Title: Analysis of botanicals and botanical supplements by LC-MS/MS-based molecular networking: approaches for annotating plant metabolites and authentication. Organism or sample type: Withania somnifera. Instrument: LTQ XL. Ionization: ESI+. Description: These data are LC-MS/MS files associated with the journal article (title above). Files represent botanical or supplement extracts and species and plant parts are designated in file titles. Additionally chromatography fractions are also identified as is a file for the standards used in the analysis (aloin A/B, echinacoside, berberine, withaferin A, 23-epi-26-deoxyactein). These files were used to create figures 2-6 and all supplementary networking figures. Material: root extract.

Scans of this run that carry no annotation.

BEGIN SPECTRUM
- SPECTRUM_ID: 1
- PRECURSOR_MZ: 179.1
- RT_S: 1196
'136.9': 1000
'161.0': 703
'137.9': 313
'120.9': 234
'151.0': 210
'123.0': 132
'133.0': 119
'119.0': 75
'108.8': 66
'94.9': 60
'179.0': 57
'135.0': 40
END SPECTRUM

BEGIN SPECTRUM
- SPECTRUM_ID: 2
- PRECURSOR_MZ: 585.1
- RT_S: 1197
'397.2': 1000
'567.3': 720
'549.3': 555
'524.5': 158
'227.1': 156
'566.6': 151
'354.4': 116
'295.0': 93
'523.7': 88
'379.1': 87
'511.3': 84
'342.7': 83
'525.2': 79
'245.2': 71
'539.4': 68
'455.3': 67
'337.1': 65
'481.5': 61
'453.3': 60
'401.1': 56
'413.1': 56
'496.6': 55
'305.2': 54
'311.2': 51
'424.9': 50
'281.2': 50
'339.5': 49
'249.2': 49
'415.5': 45
'568.2': 45
'439.4': 44
'396.2': 44
'341.1': 41
'538.5': 41
'253.1': 40
END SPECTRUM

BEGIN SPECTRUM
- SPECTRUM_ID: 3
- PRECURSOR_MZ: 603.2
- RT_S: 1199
'567.3': 1000
'585.2': 958
'415.0': 300
'545.5': 111
'511.2': 105
'543.4': 105
'431.2': 95
'178.8': 94
'542.2': 90
'397.5': 86
'522.0': 84
'487.5': 69
'385.5': 64
'413.4': 59
'507.7': 57
'449.4': 56
'249.0': 56
'509.4': 54
'313.6': 52
'181.0': 51
'485.7': 51
'419.1': 49
'515.3': 49
'415.7': 49
'344.4': 45
'275.2': 45
'525.3': 45
'559.3': 45
'396.9': 45
'489.2': 44
'529.2': 42
'295.0': 42
'222.3': 40
END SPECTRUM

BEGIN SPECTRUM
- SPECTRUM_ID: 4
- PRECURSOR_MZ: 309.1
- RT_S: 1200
'291.1': 1000
'249.1': 260
'263.1': 255
'251.0': 227
'273.2': 227
'268.0': 184
'221.1': 125
'265.1': 121
'239.3': 106
'236.9': 90
'201.0': 77
'109.0': 76
'207.1': 73
'193.0': 72
'205.1': 70
'195.1': 67
'122.9': 63
'309.2': 59
'253.2': 59
'231.1': 58
'281.3': 58
'233.2': 55
'267.2': 54
'225.1': 52
'245.1': 51
'178.9': 50
'300.3': 47
'235.2': 47
'219.1': 46
'229.1': 44
'126.8': 41
'151.1': 40
END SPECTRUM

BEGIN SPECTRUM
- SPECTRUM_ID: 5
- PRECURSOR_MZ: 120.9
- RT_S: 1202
'92.9': 1000
'121.0': 622
'104.9': 382
'78.9': 182
END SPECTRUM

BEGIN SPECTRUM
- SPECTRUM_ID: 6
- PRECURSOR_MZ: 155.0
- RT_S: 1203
'113.8': 1000
'136.9': 979
'108.9': 387
'112.9': 270
'95.0': 240
'126.9': 155
'110.9': 139
'119.0': 133
'98.9': 67
'96.9': 63
'93.0': 55
'133.9': 44
END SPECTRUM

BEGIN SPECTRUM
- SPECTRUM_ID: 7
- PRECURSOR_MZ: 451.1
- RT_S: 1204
'268.3': 1000
'415.2': 986
'433.2': 900
'263.1': 269
'407.3': 242
'397.2': 128
'264.1': 106
'405.3': 98
'393.0': 91
'391.3': 88
'351.1': 88
'321.1': 84
'281.2': 83
'295.1': 73
'349.3': 69
'279.1': 67
'153.0': 66
'221.0': 64
'410.0': 63
'297.1': 63
'363.3': 62
'171.0': 60
'191.1': 58
'390.7': 57
'249.0': 56
'374.9': 55
'237.2': 50
'287.3': 50
'251.0': 49
'303.5': 49
'293.0': 49
'387.4': 48
'377.3': 44
'305.2': 43
'337.3': 43
'307.2': 42
END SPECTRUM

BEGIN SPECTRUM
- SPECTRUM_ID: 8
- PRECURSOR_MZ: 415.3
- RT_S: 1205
'263.1': 1000
'397.3': 987
'369.2': 219
'264.1': 204
'227.2': 128
'301.3': 120
'265.1': 120
'170.9': 119
'379.1': 117
'373.2': 104
'387.4': 89
'261.1': 85
'406.4': 80
'371.4': 77
'234.8': 73
'327.1': 69
'303.2': 66
'302.2': 59
'291.1': 58
'329.1': 49
'277.2': 49
'231.1': 46
'341.1': 45
'307.1': 43
'237.1': 43
'354.4': 40
END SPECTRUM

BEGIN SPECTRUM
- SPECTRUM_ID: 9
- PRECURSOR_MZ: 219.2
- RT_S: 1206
'203.1': 1000
'201.0': 701
'177.1': 231
'163.0': 222
'191.2': 184
'159.1': 183
'173.0': 153
'161.0': 131
'175.1': 109
'123.0': 66
'177.9': 65
'108.9': 64
'133.0': 61
'135.0': 51
'120.9': 48
'190.1': 43
END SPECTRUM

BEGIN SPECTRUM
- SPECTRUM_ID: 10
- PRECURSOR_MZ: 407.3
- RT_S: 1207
'389.3': 1000
'349.2': 316
'133.0': 313
'347.3': 302
'371.2': 260
'319.2': 202
'147.0': 194
'249.1': 193
'239.1': 171
'275.2': 156
'315.3': 141
'237.2': 140
'289.1': 139
'293.1': 136
'307.1': 130
'337.3': 128
'263.2': 125
'361.1': 122
'222.8': 121
'304.3': 118
'351.2': 117
'173.0': 117
'277.2': 115
'333.2': 112
'281.0': 105
'365.2': 104
'265.1': 97
'181.0': 95
'247.2': 93
'251.1': 93
'299.1': 93
'171.0': 91
'165.2': 90
'221.0': 88
'323.2': 86
'301.3': 86
END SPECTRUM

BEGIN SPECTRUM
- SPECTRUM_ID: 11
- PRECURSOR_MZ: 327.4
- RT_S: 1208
'309.1': 1000
'267.2': 361
'281.3': 314
'327.3': 240
'282.2': 193
'253.2': 179
'132.9': 173
'98.9': 170
'239.2': 168
'122.9': 165
'286.2': 142
'220.9': 127
'284.1': 123
'266.3': 117
'283.2': 113
'291.2': 103
'285.3': 99
'171.1': 91
'119.1': 80
'269.0': 78
'214.7': 77
'290.4': 76
'211.1': 74
'295.1': 74
'276.2': 73
'251.1': 73
'296.5': 73
'226.2': 71
'156.9': 69
'199.5': 69
'312.1': 67
'310.0': 63
'228.1': 62
'174.9': 58
'233.1': 55
'235.2': 52
END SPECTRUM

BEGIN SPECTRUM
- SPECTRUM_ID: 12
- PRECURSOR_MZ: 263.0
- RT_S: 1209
'245.1': 1000
'248.1': 861
'235.0': 599
'221.0': 433
'205.0': 432
'234.1': 269
'207.0': 220
'170.9': 215
'202.8': 163
'217.1': 152
'263.2': 142
'189.0': 123
'227.2': 117
'195.1': 111
'242.3': 105
'218.9': 94
'162.7': 90
'177.0': 83
'199.2': 78
'221.9': 76
'247.5': 75
'175.1': 72
'122.9': 68
'149.0': 65
'106.9': 64
'192.9': 61
'181.1': 59
'109.0': 59
'208.1': 54
'219.9': 53
'166.9': 47
'121.0': 46
'187.1': 42
'161.0': 42
'201.0': 42
END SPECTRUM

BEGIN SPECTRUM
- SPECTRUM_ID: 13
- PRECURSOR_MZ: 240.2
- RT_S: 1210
'108.9': 1000
'183.0': 874
'94.9': 697
'240.2': 492
'222.1': 293
'199.0': 191
'82.9': 180
'80.9': 166
'84.9': 153
'96.9': 139
'123.0': 137
'165.1': 111
'197.5': 108
'194.1': 100
'98.9': 70
'180.0': 68
'203.6': 65
'212.0': 60
'180.8': 58
'198.4': 54
'178.3': 53
'183.9': 49
'223.2': 48
'71.0': 47
'219.2': 46
'156.2': 43
'169.9': 41
END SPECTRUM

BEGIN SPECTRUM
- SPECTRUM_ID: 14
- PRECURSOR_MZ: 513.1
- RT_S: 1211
'263.2': 1000
'417.3': 380
'399.3': 308
'452.7': 193
'494.4': 175
'495.3': 144
'453.4': 110
'435.3': 97
'424.4': 93
'244.9': 81
'383.3': 70
'484.4': 67
'355.3': 67
'281.1': 61
'469.0': 55
'455.5': 55
'381.2': 53
'309.2': 51
'367.0': 49
'337.3': 49
'291.1': 47
'279.2': 47
'437.3': 47
'425.3': 46
'365.4': 43
'433.3': 42
END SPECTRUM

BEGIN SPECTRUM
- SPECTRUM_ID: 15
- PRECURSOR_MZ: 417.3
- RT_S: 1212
'263.1': 1000
'399.2': 268
'245.1': 183
'289.1': 141
'381.2': 54
END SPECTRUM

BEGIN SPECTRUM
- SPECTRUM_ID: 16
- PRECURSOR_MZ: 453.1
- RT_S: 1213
'263.1': 1000
'435.3': 345
'417.3': 321
'399.3': 224
'434.6': 156
'281.1': 92
'395.1': 75
'265.2': 67
'289.1': 61
'393.3': 53
'245.2': 53
'235.1': 43
END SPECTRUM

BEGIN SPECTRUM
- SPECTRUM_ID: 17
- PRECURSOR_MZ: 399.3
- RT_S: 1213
'245.1': 1000
'381.3': 162
'289.2': 144
'230.0': 82
'271.1': 60
'371.3': 49
'246.1': 44
END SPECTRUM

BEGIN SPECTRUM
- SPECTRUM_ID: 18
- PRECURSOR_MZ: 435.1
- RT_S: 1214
'263.1': 1000
'417.3': 628
'281.1': 209
'399.3': 158
'289.1': 123
'307.2': 65
'381.2': 61
'265.1': 52
'371.2': 49
'389.3': 43
'377.2': 40
END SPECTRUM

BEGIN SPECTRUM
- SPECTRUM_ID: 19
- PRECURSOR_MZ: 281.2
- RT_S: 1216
'263.1': 1000
'196.1': 277
'248.1': 180
'253.2': 157
'181.1': 137
'235.1': 129
'187.0': 99
'281.1': 98
'220.9': 88
'213.1': 78
'195.1': 62
'245.1': 57
'265.1': 52
'207.1': 51
'239.1': 51
'223.1': 42
END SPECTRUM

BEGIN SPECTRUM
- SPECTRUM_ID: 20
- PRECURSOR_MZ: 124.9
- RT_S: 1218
'106.8': 1000
'96.9': 643
'124.9': 208
'82.9': 157
'68.8': 75
'80.9': 67
END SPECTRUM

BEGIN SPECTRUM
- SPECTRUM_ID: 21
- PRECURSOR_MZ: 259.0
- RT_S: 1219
'229.1': 1000
'244.1': 940
'241.2': 675
'259.1': 199
'185.1': 127
'213.1': 118
'189.1': 101
'215.1': 87
'174.8': 82
'223.1': 82
'218.0': 72
'231.2': 71
'201.0': 66
'202.8': 63
'159.0': 62
'216.9': 60
'161.0': 58
'173.1': 49
'199.1': 48
'145.0': 46
END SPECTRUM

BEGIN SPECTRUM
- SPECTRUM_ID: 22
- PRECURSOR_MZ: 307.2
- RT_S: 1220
'289.2': 1000
'271.2': 188
'249.1': 153
'261.2': 134
'279.1': 129
'247.1': 127
'219.0': 120
'179.2': 109
'232.9': 89
'207.1': 67
'292.1': 67
'243.1': 61
'159.0': 59
'265.2': 55
'273.7': 55
'248.1': 54
'212.9': 54
'217.2': 53
'285.2': 51
'177.0': 50
'266.0': 49
'234.9': 44
'231.3': 41
'250.9': 40
END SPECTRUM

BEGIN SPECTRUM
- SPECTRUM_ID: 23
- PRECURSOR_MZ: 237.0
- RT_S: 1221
'219.1': 1000
'209.0': 483
'179.1': 356
'195.9': 286
'177.0': 252
'191.0': 250
'181.1': 191
'123.0': 176
'195.1': 176
'161.1': 138
'201.1': 127
'163.1': 104
'193.0': 88
'135.1': 78
'124.9': 75
'159.1': 56
'109.0': 56
'151.0': 50
'222.1': 49
'207.0': 47
'139.1': 46
'148.9': 45
END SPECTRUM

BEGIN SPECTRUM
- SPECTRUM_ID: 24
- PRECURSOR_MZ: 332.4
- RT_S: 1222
'212.2': 1000
'119.0': 934
'214.1': 319
'117.1': 65
'315.1': 53
'314.0': 49
'291.2': 40
END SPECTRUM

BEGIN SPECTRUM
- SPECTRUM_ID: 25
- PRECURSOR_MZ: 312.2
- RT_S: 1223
'294.2': 1000
'256.0': 286
'238.0': 269
'237.1': 260
'271.0': 123
'307.3': 78
'254.1': 75
'255.1': 58
'291.2': 50
'258.3': 48
'124.0': 46
'312.6': 45
END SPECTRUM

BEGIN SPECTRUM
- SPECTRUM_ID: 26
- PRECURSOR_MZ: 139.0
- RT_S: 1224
'121.0': 1000
'97.0': 472
'138.9': 204
'110.8': 163
'94.9': 155
'97.9': 106
'93.0': 99
'80.9': 45
END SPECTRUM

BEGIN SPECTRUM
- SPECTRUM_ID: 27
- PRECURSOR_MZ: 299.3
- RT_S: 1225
'281.0': 1000
'268.3': 465
'263.1': 364
'254.2': 304
'98.8': 236
'271.3': 226
'238.0': 197
'282.1': 163
'239.0': 143
'214.2': 124
'253.1': 120
'235.1': 108
'207.0': 104
'257.1': 103
'182.9': 96
'195.1': 87
'241.0': 83
'195.9': 78
'220.8': 77
'256.2': 65
'169.0': 57
'171.2': 57
'255.3': 56
'193.0': 54
'248.3': 53
'225.1': 50
'99.7': 49
'211.0': 45
'231.3': 44
'240.3': 43
'299.0': 41
'122.9': 40
'116.8': 40
END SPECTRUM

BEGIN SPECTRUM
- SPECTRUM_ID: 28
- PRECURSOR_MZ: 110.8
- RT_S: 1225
'90.3': 1000
'89.7': 231
'68.8': 203
'99.3': 171
'92.9': 170
'82.8': 147
'110.9': 129
END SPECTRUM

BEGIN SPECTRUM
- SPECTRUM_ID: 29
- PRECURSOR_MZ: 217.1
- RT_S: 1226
'199.1': 1000
'175.1': 482
'189.1': 393
'159.1': 341
'161.0': 311
'147.0': 285
'171.1': 260
'173.0': 234
'157.0': 212
'110.7': 147
'132.9': 130
'174.3': 115
'217.1': 112
'176.0': 92
'95.0': 65
'131.1': 51
'158.5': 50
'106.9': 46
'202.8': 45
'108.9': 45
'208.0': 44
'129.1': 41
END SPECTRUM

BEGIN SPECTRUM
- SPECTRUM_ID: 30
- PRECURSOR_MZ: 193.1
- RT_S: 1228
'136.9': 1000
'175.1': 629
'151.0': 297
'135.0': 196
'165.0': 162
'147.0': 140
'109.0': 130
'133.0': 100
'123.0': 84
'149.0': 76
'152.0': 71
'119.0': 47
'106.9': 46
END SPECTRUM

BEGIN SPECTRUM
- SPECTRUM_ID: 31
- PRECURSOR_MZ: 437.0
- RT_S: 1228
'419.3': 1000
'401.2': 433
'418.5': 267
'265.0': 220
'251.0': 205
'428.3': 191
'377.3': 163
'379.3': 161
'409.5': 148
'267.2': 142
'373.4': 141
'307.1': 114
'349.1': 111
'404.9': 103
'393.3': 100
'221.0': 97
'291.1': 95
'376.5': 91
'269.1': 89
'279.1': 86
'277.1': 85
'383.3': 81
'281.3': 81
'171.0': 80
'211.1': 80
'391.3': 78
'223.2': 76
'375.3': 75
'252.9': 73
'197.0': 73
'317.2': 65
'237.2': 60
'205.0': 60
'225.1': 56
'289.2': 55
'263.3': 53
END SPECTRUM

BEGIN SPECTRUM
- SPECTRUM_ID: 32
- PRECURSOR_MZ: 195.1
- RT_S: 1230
'177.1': 1000
'152.9': 459
'135.0': 421
'149.0': 379
'137.0': 365
'167.0': 212
'153.9': 146
'109.0': 120
'120.9': 119
'159.0': 119
'151.0': 114
'139.0': 108
'110.8': 81
'106.8': 59
'125.0': 57
'123.0': 52
END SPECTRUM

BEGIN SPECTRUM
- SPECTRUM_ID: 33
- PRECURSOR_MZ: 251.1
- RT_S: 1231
'174.9': 1000
'233.1': 640
'98.9': 205
'193.0': 196
'208.9': 157
'215.1': 125
'205.2': 107
'123.0': 99
'191.0': 94
'210.0': 89
'173.1': 72
'223.1': 69
'189.0': 65
'163.1': 61
'194.9': 55
'137.0': 53
'187.1': 50
'113.1': 48
'153.0': 47
END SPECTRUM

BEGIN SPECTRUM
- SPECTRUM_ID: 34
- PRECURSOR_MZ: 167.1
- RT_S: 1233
'148.9': 1000
'124.8': 397
'123.0': 397
'121.0': 379
'139.0': 370
'106.9': 320
'108.9': 280
'94.8': 144
'111.0': 137
'125.9': 129
'96.9': 46
END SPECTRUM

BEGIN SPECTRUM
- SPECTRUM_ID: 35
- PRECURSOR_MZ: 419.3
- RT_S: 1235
'401.2': 1000
'263.1': 479
'265.2': 222
'289.2': 146
'373.2': 144
'249.1': 143
'291.2': 117
'383.4': 115
'197.1': 101
'251.1': 58
'261.1': 53
'267.1': 50
'307.3': 50
'377.2': 49
'211.1': 47
'361.3': 45
'221.1': 43
'237.2': 42
END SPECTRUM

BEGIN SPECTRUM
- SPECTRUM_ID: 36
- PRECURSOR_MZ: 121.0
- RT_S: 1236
'92.9': 1000
'121.0': 459
'105.0': 353
END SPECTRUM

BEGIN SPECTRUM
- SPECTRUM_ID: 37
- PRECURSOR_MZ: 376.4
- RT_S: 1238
'302.1': 1000
'293.1': 621
'358.2': 375
'209.0': 190
'292.2': 114
'275.1': 95
'303.1': 74
'219.1': 63
'210.1': 47
END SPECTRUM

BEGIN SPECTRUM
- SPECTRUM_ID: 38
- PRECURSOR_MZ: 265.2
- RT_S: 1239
'171.0': 1000
'247.1': 988
'182.9': 834
'209.1': 448
'223.0': 232
'207.0': 180
'229.2': 169
'134.9': 127
'219.1': 116
'237.1': 114
'205.1': 107
'224.0': 106
'157.0': 93
'196.9': 87
'265.1': 67
'118.9': 65
'191.1': 64
'221.1': 64
'153.1': 61
'122.9': 60
'195.0': 58
'147.2': 55
'109.0': 53
'181.0': 51
'169.0': 49
'167.0': 48
'189.0': 47
'173.1': 47
'177.0': 43
'154.9': 41
END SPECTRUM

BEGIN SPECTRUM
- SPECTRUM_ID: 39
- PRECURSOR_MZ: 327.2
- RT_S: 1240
'309.1': 1000
'251.0': 400
'266.2': 334
'327.0': 251
'253.1': 249
'282.2': 242
'310.4': 241
'291.2': 218
'285.2': 214
'267.2': 187
'197.0': 181
'239.1': 158
'174.9': 153
'271.0': 151
'281.0': 133
'269.0': 129
'213.4': 122
'98.9': 101
'133.0': 95
'287.2': 93
'217.1': 81
'221.2': 79
'123.0': 76
'211.0': 75
'156.9': 70
'193.2': 64
'296.2': 61
'100.1': 60
'136.9': 60
'199.1': 60
'286.1': 58
'186.4': 55
'121.0': 54
'225.2': 52
'201.0': 49
'215.0': 48
END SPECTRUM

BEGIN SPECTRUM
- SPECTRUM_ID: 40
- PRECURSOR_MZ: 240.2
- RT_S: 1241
'183.1': 1000
'109.0': 966
'94.8': 933
'240.3': 900
'222.1': 420
'198.8': 331
'123.0': 241
'182.3': 224
'84.9': 204
'82.9': 166
'165.0': 164
'81.0': 151
'197.7': 96
'204.0': 95
'232.7': 94
'184.2': 82
'181.1': 72
'219.4': 71
'96.9': 70
'179.9': 68
'194.2': 67
'205.2': 61
'212.1': 61
'172.1': 46
'155.1': 45
END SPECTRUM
